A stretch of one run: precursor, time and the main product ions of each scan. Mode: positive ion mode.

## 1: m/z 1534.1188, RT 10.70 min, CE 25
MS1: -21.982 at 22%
782.5673 -- 5
642.5526 -- 89
641.5494 -- 100
611.5386 -- 6
393.2943 -- 8
392.2913 -- 26
362.2758 -- 18
361.2726 -- 50
356.3232 -- 13
355.3197 -- 38
269.2260 -- 5
203.1790 -- 10
184.0729 -- 20
133.1011 -- 5
119.0856 -- 6
95.0858 -- 7
91.0545 -- 5
81.0703 -- 7

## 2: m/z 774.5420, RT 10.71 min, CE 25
774.5406 -- 5
731.4976 -- 11
633.5204 -- 5
463.2215 -- 2
186.0773 -- 6
185.0764 -- 15
184.0730 -- 100
164.0080 -- 5
120.9660 -- 3
86.0968 -- 4

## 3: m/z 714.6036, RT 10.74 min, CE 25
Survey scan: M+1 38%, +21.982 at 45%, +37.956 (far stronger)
573.4855 -- 100
337.2711 -- 72
313.2718 -- 49
184.0730 -- 72
110.9372 -- 42
109.1012 -- 47
81.0702 -- 39

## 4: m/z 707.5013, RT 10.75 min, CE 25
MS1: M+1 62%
707.4976 -- 100
639.4973 -- 68
566.5341 -- 16
301.2195 -- 17
267.9092 -- 9
185.0760 -- 18
184.0729 -- 85
121.1011 -- 10

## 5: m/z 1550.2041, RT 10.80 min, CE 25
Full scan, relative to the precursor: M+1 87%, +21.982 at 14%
1550.2097 -- 5
788.6152 -- 11
762.5996 -- 11
184.0729 -- 100
86.0968 -- 4

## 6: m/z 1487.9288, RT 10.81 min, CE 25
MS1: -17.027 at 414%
1453.8745 -- 5
781.6748 -- 6
780.6682 -- 5
619.6211 -- 19
618.6180 -- 13
601.6090 -- 5
366.1390 -- 14
290.0875 -- 11
282.2796 -- 5
265.2716 -- 10
264.2677 -- 28
205.0894 -- 13
204.0864 -- 100
186.0759 -- 35
184.0731 -- 33
144.0652 -- 10
138.0550 -- 9
126.0549 -- 14

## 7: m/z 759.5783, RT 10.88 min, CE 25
618.5527 -- 4
184.0729 -- 100
124.9997 -- 2
86.0968 -- 4

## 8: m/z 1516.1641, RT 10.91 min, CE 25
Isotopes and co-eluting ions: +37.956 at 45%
788.6151 -- 26
617.5499 -- 3
184.0729 -- 100
86.0968 -- 2

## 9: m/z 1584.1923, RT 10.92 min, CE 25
789.6181 -- 14
788.6149 -- 14
185.0762 -- 6
184.0729 -- 100
86.0968 -- 3

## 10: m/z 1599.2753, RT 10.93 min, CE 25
812.6733 -- 2
811.6716 -- 2
789.6181 -- 4
788.6151 -- 5
185.0761 -- 6
184.0729 -- 100
86.0968 -- 4

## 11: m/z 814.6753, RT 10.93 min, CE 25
186.0774 -- 5
185.0764 -- 8
184.0730 -- 100
124.9997 -- 2
86.0968 -- 4

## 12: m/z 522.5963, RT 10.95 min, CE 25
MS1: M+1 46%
522.5957 -- 100
284.2940 -- 2
184.0726 -- 1

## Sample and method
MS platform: Thermo Q Exactive Plus Orbitrap
Study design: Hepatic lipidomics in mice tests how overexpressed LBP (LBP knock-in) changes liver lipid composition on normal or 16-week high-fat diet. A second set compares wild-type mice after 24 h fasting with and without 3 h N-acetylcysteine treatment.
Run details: run type: pooled QC; method: positive mode, reversed phase C18; chromatography: Reversed phase; ACQUITY UPLC CSH C18 (100 x 2.1mm,1.7um); material: Liver
Data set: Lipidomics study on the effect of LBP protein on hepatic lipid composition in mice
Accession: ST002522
